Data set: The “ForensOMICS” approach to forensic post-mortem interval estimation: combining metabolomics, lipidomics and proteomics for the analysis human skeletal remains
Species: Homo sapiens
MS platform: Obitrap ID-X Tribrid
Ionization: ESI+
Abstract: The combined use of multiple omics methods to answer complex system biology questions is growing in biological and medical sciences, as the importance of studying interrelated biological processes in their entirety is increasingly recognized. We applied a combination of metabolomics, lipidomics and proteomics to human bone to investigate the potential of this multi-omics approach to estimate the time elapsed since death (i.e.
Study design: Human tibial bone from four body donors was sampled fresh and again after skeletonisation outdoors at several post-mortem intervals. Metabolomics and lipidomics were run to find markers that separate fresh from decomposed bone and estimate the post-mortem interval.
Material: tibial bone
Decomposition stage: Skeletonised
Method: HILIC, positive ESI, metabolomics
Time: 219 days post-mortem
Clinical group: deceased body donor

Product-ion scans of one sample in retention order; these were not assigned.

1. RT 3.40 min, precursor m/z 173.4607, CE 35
```text
87.041 -- 29
89.520 -- 27
103.642 -- 27
173.460 -- 100
```

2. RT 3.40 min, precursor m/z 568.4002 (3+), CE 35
```text
173.458 -- 51
177.111 -- 33
272.076 -- 33
389.023 -- 34
496.193 -- 31
551.451 -- 100
1284.505 -- 34
1379.664 -- 32
1497.051 -- 36
1589.592 -- 32
```

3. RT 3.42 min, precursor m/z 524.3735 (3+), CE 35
```text
133.085 -- 36
173.454 -- 21
173.463 -- 100
177.112 -- 18
458.130 -- 15
501.217 -- 15
507.423 -- 61
623.379 -- 15
794.770 -- 15
1136.267 -- 16
```

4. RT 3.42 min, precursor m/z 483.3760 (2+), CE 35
```text
133.085 -- 100
147.342 -- 46
147.352 -- 55
147.361 -- 60
173.463 -- 68
177.111 -- 72
199.125 -- 46
340.208 -- 58
591.361 -- 48
664.668 -- 46
```

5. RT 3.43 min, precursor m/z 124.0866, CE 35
```text
83.060 -- 30
96.044 -- 14
112.039 -- 22
124.086 -- 100
```

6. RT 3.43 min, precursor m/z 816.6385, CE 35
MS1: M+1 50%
```text
89.059 -- 72
107.058 -- 57
116.919 -- 69
133.086 -- 68
163.117 -- 71
275.153 -- 98
515.826 -- 91
658.806 -- 95
680.622 -- 100
```

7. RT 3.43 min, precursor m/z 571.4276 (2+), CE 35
```text
133.085 -- 100
173.456 -- 97
173.466 -- 93
177.111 -- 34
236.492 -- 23
276.594 -- 25
288.912 -- 26
563.410 -- 27
894.869 -- 26
911.202 -- 28
```

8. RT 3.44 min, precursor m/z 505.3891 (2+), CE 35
```text
133.085 -- 99
173.458 -- 100
173.467 -- 16
177.112 -- 48
362.221 -- 40
362.725 -- 13
398.818 -- 13
459.075 -- 13
459.478 -- 13
780.795 -- 16
```

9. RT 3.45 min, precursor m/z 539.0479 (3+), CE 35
```text
147.345 -- 64
147.354 -- 100
147.363 -- 86
147.372 -- 82
173.462 -- 85
474.419 -- 62
564.547 -- 53
580.453 -- 71
1415.619 -- 64
1529.703 -- 58
```

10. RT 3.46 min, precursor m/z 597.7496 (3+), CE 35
```text
147.349 -- 57
147.358 -- 100
147.366 -- 89
147.375 -- 57
173.458 -- 75
173.464 -- 50
326.392 -- 58
641.661 -- 58
785.661 -- 51
1028.918 -- 51
```

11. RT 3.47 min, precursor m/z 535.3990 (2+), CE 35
```text
133.085 -- 100
146.098 -- 37
173.456 -- 38
173.464 -- 76
177.112 -- 54
252.318 -- 42
286.351 -- 38
385.635 -- 40
413.403 -- 39
471.796 -- 42
```

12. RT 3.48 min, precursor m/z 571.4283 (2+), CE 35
```text
117.091 -- 18
133.085 -- 99
173.460 -- 100
177.111 -- 43
221.137 -- 19
279.716 -- 16
428.763 -- 16
563.417 -- 15
563.919 -- 17
564.356 -- 15
```

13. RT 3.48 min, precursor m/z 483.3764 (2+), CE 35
```text
133.085 -- 60
173.457 -- 100
173.467 -- 41
177.111 -- 31
221.462 -- 16
514.158 -- 17
528.725 -- 17
642.608 -- 17
743.738 -- 17
873.792 -- 17
```

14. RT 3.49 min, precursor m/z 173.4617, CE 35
```text
53.057 -- 83
53.058 -- 85
58.058 -- 75
58.895 -- 78
61.886 -- 100
67.996 -- 74
168.096 -- 77
```

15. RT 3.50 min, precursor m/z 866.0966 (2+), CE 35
```text
158.469 -- 41
173.456 -- 75
173.464 -- 100
256.370 -- 42
338.629 -- 49
434.299 -- 44
866.084 -- 59
1064.062 -- 51
1108.744 -- 48
1300.036 -- 49
```

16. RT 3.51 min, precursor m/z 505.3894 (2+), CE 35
```text
133.085 -- 66
173.460 -- 100
177.111 -- 32
199.125 -- 14
316.544 -- 11
362.222 -- 25
362.724 -- 11
503.307 -- 14
547.330 -- 13
591.356 -- 17
```

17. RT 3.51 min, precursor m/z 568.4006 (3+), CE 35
```text
147.344 -- 46
147.352 -- 38
147.361 -- 60
147.370 -- 37
173.457 -- 49
173.464 -- 38
177.112 -- 54
551.450 -- 100
844.554 -- 38
1215.515 -- 36
```

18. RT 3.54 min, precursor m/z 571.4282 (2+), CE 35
```text
133.085 -- 100
134.089 -- 15
173.462 -- 28
177.112 -- 43
221.138 -- 27
364.976 -- 13
696.808 -- 14
723.432 -- 15
741.466 -- 13
876.534 -- 14
```

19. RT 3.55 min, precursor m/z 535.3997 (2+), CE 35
```text
133.085 -- 36
173.458 -- 100
177.112 -- 22
198.439 -- 11
240.179 -- 12
250.600 -- 14
295.278 -- 12
345.148 -- 13
413.926 -- 15
652.407 -- 14
```

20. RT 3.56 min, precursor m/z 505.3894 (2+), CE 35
```text
133.085 -- 88
173.454 -- 18
173.463 -- 100
177.112 -- 57
221.138 -- 23
362.221 -- 40
503.304 -- 18
547.331 -- 16
696.449 -- 15
746.492 -- 14
```

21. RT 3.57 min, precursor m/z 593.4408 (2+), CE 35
```text
133.085 -- 100
147.348 -- 71
147.358 -- 86
147.368 -- 60
147.377 -- 52
173.463 -- 89
293.271 -- 50
613.741 -- 71
762.544 -- 53
774.496 -- 49
```

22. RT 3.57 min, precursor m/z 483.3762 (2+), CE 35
```text
133.085 -- 59
173.456 -- 100
173.467 -- 72
177.112 -- 44
188.565 -- 27
454.577 -- 29
612.689 -- 32
646.800 -- 27
666.757 -- 33
751.981 -- 31
```

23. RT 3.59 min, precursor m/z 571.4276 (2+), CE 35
```text
133.085 -- 100
134.089 -- 15
173.455 -- 18
173.464 -- 96
177.112 -- 67
221.138 -- 21
341.342 -- 19
626.610 -- 17
696.436 -- 15
1026.794 -- 15
```

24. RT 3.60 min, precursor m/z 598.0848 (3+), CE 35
```text
147.351 -- 68
147.360 -- 100
147.368 -- 96
147.376 -- 89
173.458 -- 97
328.630 -- 80
409.456 -- 65
501.698 -- 68
905.346 -- 64
1612.569 -- 65
```

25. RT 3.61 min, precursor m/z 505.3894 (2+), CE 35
```text
133.085 -- 98
173.458 -- 100
173.467 -- 26
177.111 -- 60
221.138 -- 46
229.651 -- 25
362.223 -- 27
459.278 -- 23
503.306 -- 24
547.332 -- 23
```

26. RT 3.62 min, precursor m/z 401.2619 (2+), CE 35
```text
89.059 -- 52
147.359 -- 81
147.369 -- 70
147.377 -- 55
173.459 -- 100
177.112 -- 49
246.111 -- 50
355.765 -- 49
382.716 -- 53
776.108 -- 56
```

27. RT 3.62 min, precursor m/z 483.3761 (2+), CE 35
```text
133.085 -- 37
173.460 -- 100
177.112 -- 19
283.175 -- 12
320.322 -- 10
419.786 -- 11
436.842 -- 10
442.913 -- 11
566.170 -- 10
583.896 -- 11
```

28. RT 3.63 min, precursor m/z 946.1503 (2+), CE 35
```text
173.458 -- 100
184.948 -- 63
191.308 -- 70
342.006 -- 64
642.153 -- 71
669.722 -- 75
733.566 -- 66
924.728 -- 78
946.147 -- 75
1813.934 -- 73
```

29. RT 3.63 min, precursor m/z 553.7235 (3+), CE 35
```text
173.461 -- 100
223.063 -- 13
244.532 -- 11
283.572 -- 11
355.071 -- 26
371.101 -- 21
373.961 -- 11
446.123 -- 11
539.458 -- 12
673.534 -- 13
```

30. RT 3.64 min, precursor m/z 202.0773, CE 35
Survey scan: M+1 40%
```text
54.016 -- 3
61.888 -- 3
133.947 -- 3
139.822 -- 3
143.090 -- 3
202.077 -- 100
```

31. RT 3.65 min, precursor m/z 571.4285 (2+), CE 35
```text
133.085 -- 84
173.455 -- 65
173.465 -- 100
177.112 -- 41
239.608 -- 19
252.323 -- 19
350.865 -- 18
429.444 -- 18
488.590 -- 18
672.334 -- 17
```

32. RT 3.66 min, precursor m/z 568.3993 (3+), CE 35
```text
173.452 -- 19
173.462 -- 100
177.112 -- 22
200.989 -- 11
551.450 -- 43
572.869 -- 12
698.226 -- 11
744.980 -- 13
772.950 -- 13
1687.158 -- 12
```

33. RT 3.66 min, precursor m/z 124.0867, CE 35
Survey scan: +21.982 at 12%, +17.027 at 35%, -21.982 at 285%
```text
57.045 -- 25
68.049 -- 12
80.049 -- 8
82.919 -- 8
83.060 -- 16
92.037 -- 8
96.044 -- 8
107.060 -- 23
112.039 -- 15
124.086 -- 100
```

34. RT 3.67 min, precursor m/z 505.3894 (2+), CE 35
```text
133.085 -- 100
173.457 -- 82
173.466 -- 51
177.112 -- 34
199.626 -- 17
221.138 -- 26
362.222 -- 38
365.956 -- 15
465.625 -- 14
635.383 -- 18
```

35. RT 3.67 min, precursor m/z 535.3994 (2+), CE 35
```text
133.085 -- 100
147.347 -- 49
147.357 -- 81
147.367 -- 67
147.376 -- 50
173.458 -- 71
177.112 -- 67
261.454 -- 43
377.058 -- 42
471.796 -- 51
```

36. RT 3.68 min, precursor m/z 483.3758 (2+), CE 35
```text
131.070 -- 22
133.085 -- 100
152.712 -- 26
173.457 -- 55
177.112 -- 35
199.124 -- 28
221.137 -- 37
283.175 -- 57
284.178 -- 46
663.205 -- 25
```

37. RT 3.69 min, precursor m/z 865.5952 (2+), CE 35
```text
147.345 -- 67
147.354 -- 91
147.362 -- 100
147.371 -- 69
147.379 -- 45
173.464 -- 69
216.186 -- 48
273.523 -- 43
361.455 -- 45
1507.337 -- 46
```

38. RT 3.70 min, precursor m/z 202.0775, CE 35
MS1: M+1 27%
```text
52.420 -- 3
52.831 -- 3
60.360 -- 3
63.562 -- 3
67.747 -- 3
92.287 -- 3
125.395 -- 3
173.460 -- 10
195.225 -- 3
202.077 -- 100
```

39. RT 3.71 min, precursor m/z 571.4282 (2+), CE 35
```text
133.085 -- 100
134.089 -- 25
173.454 -- 39
173.465 -- 98
177.112 -- 43
221.138 -- 29
345.780 -- 17
428.260 -- 23
437.908 -- 16
566.006 -- 19
```

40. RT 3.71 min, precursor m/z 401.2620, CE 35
```text
89.059 -- 100
108.876 -- 45
133.085 -- 79
142.037 -- 43
192.956 -- 43
299.827 -- 42
```

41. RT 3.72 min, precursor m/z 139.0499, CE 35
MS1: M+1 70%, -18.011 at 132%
```text
81.044 -- 51
83.060 -- 35
93.044 -- 58
98.984 -- 35
112.039 -- 23
121.039 -- 100
124.099 -- 32
139.050 -- 36
```

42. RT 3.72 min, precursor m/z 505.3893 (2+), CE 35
```text
133.085 -- 100
173.456 -- 83
173.466 -- 82
177.111 -- 56
221.138 -- 58
362.223 -- 32
503.308 -- 22
579.626 -- 21
665.249 -- 22
1000.995 -- 22
```

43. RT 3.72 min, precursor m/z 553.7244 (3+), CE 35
```text
173.459 -- 80
177.111 -- 73
221.138 -- 70
295.766 -- 51
355.070 -- 100
371.100 -- 66
536.457 -- 66
635.385 -- 50
998.998 -- 68
1549.413 -- 61
```

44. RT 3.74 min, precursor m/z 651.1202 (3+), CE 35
```text
173.455 -- 86
173.466 -- 100
173.939 -- 19
177.112 -- 19
376.511 -- 21
393.531 -- 18
563.197 -- 20
842.583 -- 19
1083.419 -- 19
1917.566 -- 33
```

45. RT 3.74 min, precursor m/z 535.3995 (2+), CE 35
```text
133.085 -- 67
173.456 -- 100
173.466 -- 84
233.576 -- 25
257.004 -- 28
266.093 -- 26
452.446 -- 25
489.804 -- 29
531.240 -- 24
795.514 -- 25
```

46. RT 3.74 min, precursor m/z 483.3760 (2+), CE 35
```text
133.085 -- 100
147.344 -- 32
147.354 -- 41
147.363 -- 52
173.458 -- 55
173.465 -- 46
177.111 -- 52
221.138 -- 35
283.174 -- 53
963.868 -- 36
```

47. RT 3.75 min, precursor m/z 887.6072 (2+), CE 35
```text
173.461 -- 100
203.793 -- 11
264.158 -- 10
391.025 -- 10
450.250 -- 11
491.692 -- 11
612.825 -- 10
684.584 -- 10
815.961 -- 11
887.606 -- 15
```

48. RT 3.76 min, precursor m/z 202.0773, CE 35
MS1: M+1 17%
```text
54.901 -- 3
99.024 -- 3
182.895 -- 3
183.024 -- 3
202.077 -- 100
```

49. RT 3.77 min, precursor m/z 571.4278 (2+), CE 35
```text
117.090 -- 17
133.085 -- 100
173.458 -- 22
177.111 -- 53
221.137 -- 27
338.476 -- 17
428.762 -- 25
771.498 -- 17
886.233 -- 15
908.854 -- 15
```

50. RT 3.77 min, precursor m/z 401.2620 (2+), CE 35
```text
89.059 -- 31
173.457 -- 100
173.466 -- 73
177.112 -- 20
220.267 -- 19
225.171 -- 19
293.048 -- 17
302.209 -- 22
614.377 -- 18
692.205 -- 18
```

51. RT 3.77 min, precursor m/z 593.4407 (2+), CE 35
```text
133.085 -- 32
173.455 -- 34
173.464 -- 100
177.111 -- 23
209.823 -- 12
226.076 -- 11
276.628 -- 11
454.902 -- 11
600.798 -- 11
983.088 -- 14
```

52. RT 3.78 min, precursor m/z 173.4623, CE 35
```text
50.826 -- 40
52.275 -- 38
61.087 -- 45
64.999 -- 43
66.414 -- 40
73.528 -- 42
87.552 -- 40
150.754 -- 40
158.686 -- 39
173.463 -- 100
```

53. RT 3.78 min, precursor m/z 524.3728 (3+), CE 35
```text
133.086 -- 74
173.463 -- 42
186.302 -- 26
269.551 -- 27
321.816 -- 29
410.202 -- 27
441.189 -- 25
507.425 -- 100
526.037 -- 26
582.745 -- 31
```

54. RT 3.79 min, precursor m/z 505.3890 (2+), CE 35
```text
133.085 -- 74
173.461 -- 100
177.112 -- 34
199.125 -- 18
221.137 -- 21
243.151 -- 14
496.875 -- 16
503.305 -- 22
547.330 -- 13
564.347 -- 12
```

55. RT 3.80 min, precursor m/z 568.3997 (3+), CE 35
```text
173.461 -- 100
177.112 -- 24
187.328 -- 8
221.138 -- 14
232.714 -- 9
362.584 -- 9
512.081 -- 9
551.450 -- 22
616.868 -- 9
826.037 -- 9
```

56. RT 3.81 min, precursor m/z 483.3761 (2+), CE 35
```text
133.085 -- 70
173.456 -- 78
173.465 -- 100
177.112 -- 28
283.175 -- 33
284.177 -- 31
340.209 -- 28
494.177 -- 24
503.304 -- 27
734.620 -- 25
```

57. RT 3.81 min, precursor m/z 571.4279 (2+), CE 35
```text
133.085 -- 83
173.456 -- 93
173.466 -- 100
177.111 -- 36
221.137 -- 19
422.815 -- 18
495.077 -- 16
651.889 -- 15
774.527 -- 14
897.682 -- 15
```

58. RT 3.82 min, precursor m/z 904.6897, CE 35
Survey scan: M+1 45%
```text
122.883 -- 61
133.085 -- 72
172.958 -- 59
186.041 -- 73
194.062 -- 65
204.175 -- 69
283.174 -- 74
640.887 -- 75
799.084 -- 82
888.663 -- 100
```

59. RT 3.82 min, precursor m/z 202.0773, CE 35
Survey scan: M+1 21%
```text
52.933 -- 3
72.927 -- 4
102.091 -- 3
175.196 -- 3
202.077 -- 100
```

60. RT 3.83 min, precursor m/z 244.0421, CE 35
```text
112.677 -- 7
147.327 -- 9
147.337 -- 11
147.346 -- 12
147.356 -- 14
147.366 -- 14
147.377 -- 10
173.458 -- 16
216.048 -- 9
244.042 -- 100
```

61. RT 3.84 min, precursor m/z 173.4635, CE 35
```text
62.008 -- 83
92.120 -- 84
101.898 -- 86
159.181 -- 100
```

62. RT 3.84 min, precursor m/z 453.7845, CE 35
```text
88.971 -- 74
123.020 -- 69
279.906 -- 86
311.134 -- 76
395.362 -- 100
```

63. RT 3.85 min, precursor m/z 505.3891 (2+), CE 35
```text
117.090 -- 15
133.085 -- 83
173.463 -- 100
177.111 -- 48
199.125 -- 15
221.137 -- 30
362.222 -- 43
503.304 -- 12
547.334 -- 18
635.382 -- 17
```

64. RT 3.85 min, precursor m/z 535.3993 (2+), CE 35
```text
133.085 -- 60
173.455 -- 36
173.464 -- 100
177.111 -- 33
437.220 -- 21
459.723 -- 26
471.797 -- 27
501.910 -- 22
527.384 -- 22
831.623 -- 21
```

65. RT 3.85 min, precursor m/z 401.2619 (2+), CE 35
```text
89.059 -- 59
133.085 -- 94
147.343 -- 68
147.353 -- 69
147.362 -- 68
147.373 -- 81
173.463 -- 100
175.834 -- 57
192.190 -- 62
701.279 -- 64
```

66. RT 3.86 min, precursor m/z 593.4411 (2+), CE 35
```text
133.085 -- 100
147.342 -- 50
147.350 -- 48
147.361 -- 55
147.371 -- 56
173.458 -- 55
451.278 -- 48
485.463 -- 37
923.821 -- 47
1186.253 -- 40
```

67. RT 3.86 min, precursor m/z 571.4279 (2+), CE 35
```text
133.085 -- 100
173.462 -- 61
177.112 -- 26
437.098 -- 19
437.277 -- 27
459.338 -- 18
635.385 -- 17
808.780 -- 19
1030.531 -- 19
1087.198 -- 19
```

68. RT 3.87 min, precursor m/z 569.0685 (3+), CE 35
```text
147.340 -- 74
147.348 -- 100
147.356 -- 100
147.375 -- 92
173.458 -- 82
177.111 -- 74
221.137 -- 76
551.447 -- 74
582.015 -- 80
1357.190 -- 77
```

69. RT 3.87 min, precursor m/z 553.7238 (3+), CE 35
```text
173.455 -- 40
173.464 -- 100
173.471 -- 16
177.112 -- 16
221.138 -- 11
355.069 -- 21
371.103 -- 12
593.939 -- 12
1052.174 -- 13
1470.611 -- 13
```

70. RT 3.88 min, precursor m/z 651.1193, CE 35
```text
78.092 -- 30
87.044 -- 51
89.059 -- 100
119.107 -- 29
133.085 -- 41
177.112 -- 48
232.023 -- 29
475.822 -- 35
494.995 -- 33
539.039 -- 33
```

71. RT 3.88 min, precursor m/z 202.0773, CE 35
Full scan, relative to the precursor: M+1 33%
```text
54.643 -- 3
101.677 -- 3
101.688 -- 3
105.484 -- 3
125.220 -- 3
144.529 -- 3
153.642 -- 4
173.462 -- 12
176.825 -- 3
202.077 -- 100
```

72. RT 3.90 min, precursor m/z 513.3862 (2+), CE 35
```text
133.085 -- 100
177.112 -- 62
221.138 -- 61
412.291 -- 35
429.951 -- 35
448.276 -- 35
593.016 -- 34
635.758 -- 45
666.917 -- 37
959.056 -- 47
```

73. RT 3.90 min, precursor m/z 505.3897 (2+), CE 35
```text
106.210 -- 15
133.085 -- 100
173.458 -- 100
173.466 -- 43
173.472 -- 19
177.112 -- 58
221.137 -- 32
362.223 -- 28
380.734 -- 16
409.463 -- 17
```

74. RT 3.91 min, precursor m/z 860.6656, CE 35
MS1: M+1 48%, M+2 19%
```text
93.950 -- 47
108.011 -- 61
133.085 -- 90
295.222 -- 100
326.240 -- 87
377.986 -- 79
520.721 -- 99
```

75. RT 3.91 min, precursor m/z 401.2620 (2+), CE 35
```text
89.059 -- 81
133.085 -- 93
147.340 -- 42
147.350 -- 47
147.360 -- 71
147.370 -- 61
147.379 -- 42
173.461 -- 100
580.923 -- 47
788.723 -- 40
```

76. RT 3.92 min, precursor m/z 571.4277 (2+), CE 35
```text
133.085 -- 87
134.089 -- 21
173.455 -- 62
173.465 -- 100
177.112 -- 63
199.626 -- 13
428.763 -- 21
563.416 -- 32
679.411 -- 16
800.615 -- 14
```

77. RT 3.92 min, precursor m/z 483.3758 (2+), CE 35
```text
133.085 -- 44
173.462 -- 100
177.111 -- 29
198.347 -- 13
283.174 -- 26
284.178 -- 28
340.208 -- 19
433.446 -- 13
467.231 -- 13
896.309 -- 13
```

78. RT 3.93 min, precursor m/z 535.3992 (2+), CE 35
```text
133.085 -- 50
173.458 -- 100
173.467 -- 31
177.112 -- 27
226.016 -- 14
258.281 -- 16
406.748 -- 19
449.927 -- 14
471.794 -- 23
687.190 -- 16
```

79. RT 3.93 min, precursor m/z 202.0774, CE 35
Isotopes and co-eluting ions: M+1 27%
```text
69.035 -- 3
83.986 -- 4
149.865 -- 3
197.929 -- 4
202.077 -- 100
```

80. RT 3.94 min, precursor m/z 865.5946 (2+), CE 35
```text
147.347 -- 45
147.355 -- 58
147.364 -- 77
147.372 -- 41
147.381 -- 33
173.459 -- 62
177.112 -- 37
865.607 -- 100
1395.670 -- 36
1493.144 -- 35
```

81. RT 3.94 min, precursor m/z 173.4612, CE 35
```text
52.302 -- 11
53.210 -- 9
56.316 -- 9
71.842 -- 9
81.666 -- 10
117.934 -- 9
149.095 -- 12
173.459 -- 100
```

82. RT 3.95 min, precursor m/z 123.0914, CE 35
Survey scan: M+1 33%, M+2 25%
```text
63.012 -- 7
64.062 -- 7
81.070 -- 8
94.065 -- 7
108.068 -- 12
109.912 -- 6
123.091 -- 100
```

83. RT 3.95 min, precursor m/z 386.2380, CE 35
```text
62.063 -- 100
110.911 -- 100
152.065 -- 96
157.878 -- 91
228.833 -- 92
```

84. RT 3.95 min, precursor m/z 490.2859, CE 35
```text
89.059 -- 100
107.066 -- 39
158.151 -- 39
171.855 -- 43
245.007 -- 40
316.271 -- 36
354.368 -- 40
357.231 -- 38
439.447 -- 36
457.444 -- 42
```

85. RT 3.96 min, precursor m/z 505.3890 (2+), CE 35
```text
133.085 -- 100
147.339 -- 20
147.357 -- 28
147.366 -- 27
173.458 -- 30
177.111 -- 52
221.138 -- 47
362.222 -- 18
458.955 -- 21
861.769 -- 18
```

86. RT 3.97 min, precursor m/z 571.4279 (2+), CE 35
```text
133.085 -- 100
173.462 -- 58
177.112 -- 56
221.138 -- 25
563.415 -- 19
592.362 -- 16
594.731 -- 16
696.437 -- 19
724.442 -- 18
735.803 -- 18
```

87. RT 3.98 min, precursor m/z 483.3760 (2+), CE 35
```text
133.085 -- 63
173.461 -- 100
177.112 -- 30
248.477 -- 16
283.175 -- 25
316.576 -- 18
335.146 -- 17
472.423 -- 17
717.838 -- 17
841.300 -- 18
```

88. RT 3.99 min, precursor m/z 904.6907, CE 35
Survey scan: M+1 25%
```text
114.994 -- 32
133.086 -- 100
147.030 -- 36
183.212 -- 50
488.267 -- 47
588.844 -- 49
663.808 -- 48
765.409 -- 64
819.880 -- 59
```

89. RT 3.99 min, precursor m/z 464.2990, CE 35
```text
73.028 -- 67
89.059 -- 90
102.003 -- 33
133.086 -- 100
169.983 -- 38
177.111 -- 48
192.946 -- 36
412.964 -- 36
447.403 -- 66
```

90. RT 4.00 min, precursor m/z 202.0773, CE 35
```text
83.232 -- 3
133.594 -- 4
147.342 -- 6
147.352 -- 6
147.362 -- 7
147.371 -- 5
147.380 -- 4
173.457 -- 4
173.464 -- 5
202.077 -- 100
```

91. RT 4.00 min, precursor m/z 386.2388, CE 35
```text
65.068 -- 36
87.044 -- 40
123.099 -- 37
325.329 -- 100
```

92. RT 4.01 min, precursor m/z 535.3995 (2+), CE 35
```text
133.085 -- 100
147.352 -- 36
147.363 -- 43
147.373 -- 34
173.459 -- 54
200.554 -- 35
384.848 -- 32
471.796 -- 43
489.806 -- 32
830.535 -- 38
```

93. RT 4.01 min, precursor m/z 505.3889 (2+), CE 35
```text
133.085 -- 100
173.454 -- 22
173.464 -- 100
177.111 -- 50
221.138 -- 22
346.246 -- 14
362.222 -- 38
400.261 -- 15
503.304 -- 17
547.331 -- 15
```

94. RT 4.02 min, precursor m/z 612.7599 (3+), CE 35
```text
173.461 -- 100
177.112 -- 14
299.961 -- 10
308.569 -- 10
370.462 -- 9
595.347 -- 10
595.477 -- 14
639.960 -- 10
732.108 -- 11
1171.038 -- 10
```

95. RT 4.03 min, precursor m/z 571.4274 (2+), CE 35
```text
133.085 -- 60
173.460 -- 100
177.112 -- 51
221.136 -- 18
260.489 -- 13
389.892 -- 14
428.761 -- 21
622.524 -- 14
625.896 -- 14
1136.429 -- 16
```

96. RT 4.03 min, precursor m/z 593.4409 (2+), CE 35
```text
133.085 -- 100
147.336 -- 79
147.355 -- 87
147.365 -- 79
147.375 -- 74
173.465 -- 68
177.112 -- 70
409.533 -- 63
458.091 -- 62
607.019 -- 60
```

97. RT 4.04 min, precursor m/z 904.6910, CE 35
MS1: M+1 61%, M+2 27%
```text
133.085 -- 100
227.910 -- 47
254.956 -- 44
274.012 -- 41
284.938 -- 45
309.999 -- 48
312.337 -- 47
415.188 -- 48
860.040 -- 54
888.661 -- 63
```

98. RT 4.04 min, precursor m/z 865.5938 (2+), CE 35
```text
147.342 -- 51
147.351 -- 60
147.359 -- 100
147.368 -- 50
173.462 -- 68
282.464 -- 41
309.504 -- 43
1019.423 -- 42
1203.140 -- 42
1365.653 -- 41
```

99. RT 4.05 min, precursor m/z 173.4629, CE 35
```text
56.027 -- 83
73.078 -- 92
107.141 -- 97
125.969 -- 100
```

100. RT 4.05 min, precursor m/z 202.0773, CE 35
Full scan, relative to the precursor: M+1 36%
```text
54.033 -- 3
151.126 -- 3
154.955 -- 3
159.091 -- 4
185.090 -- 4
202.077 -- 100
```
